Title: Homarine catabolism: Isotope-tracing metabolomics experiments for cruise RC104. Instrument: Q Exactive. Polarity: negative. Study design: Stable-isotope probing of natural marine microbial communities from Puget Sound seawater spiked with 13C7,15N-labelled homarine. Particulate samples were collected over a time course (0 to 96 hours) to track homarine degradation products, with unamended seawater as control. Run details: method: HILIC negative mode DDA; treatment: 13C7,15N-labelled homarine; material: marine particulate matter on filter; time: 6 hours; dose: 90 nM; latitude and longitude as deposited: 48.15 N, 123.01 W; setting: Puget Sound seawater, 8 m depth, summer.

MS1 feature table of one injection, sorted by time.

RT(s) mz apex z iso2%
493 61.0201 1.3e4 - -
494 141.0003 6.9e4 - -
494 121.0281 2.6e4 - -
494 137.9854 1.6e4 - -
494 182.9547 1.3e4 - -
494 166.0612 1.3e4 - -
494 160.9484 1.3e4 - -
495 121.0507 7.6e4 - -
495 111.0551 6.8e4 - -
495 110.0347 6.3e4 - -
495 131.0351 5.5e4 - -
495 95.0237 5.4e4 - -
495 159.0666 4.6e4 - -
495 134.0711 3.7e4 - -
495 198.0778 2.8e4 - -
495 76.9867 2.5e4 - -
497 121.0282 2.4e4 - -
497 164.0819 1.8e4 - -
497 129.0545 1.4e4 - -
498 96.9761 6.7e4 - -
498 61.0166 5.9e4 - -
498 235.9531 2.5e4 - -
498 204.9124 1.7e4 - -
500 95.9747 5.5e4 - -
501 61.1149 1.0e5 - -
501 211.2791 5.4e4 - -
501 198.9554 3.8e4 - -
501 154.0499 1.2e4 - -
502 141.0002 6.7e4 - -
502 172.9759 5.4e4 - -
502 180.8390 1.7e4 - -
502 156.0556 1.6e4 - -
502 116.8986 1.4e4 - -
502 184.0065 1.3e4 - -
502 248.9729 1.3e4 - -
504 134.8636 4.4e4 - -
504 188.9535 1.2e4 - -
505 136.0392 6.9e4 - -
505 142.9620 2.8e4 - -
505 156.9384 1.9e4 - -
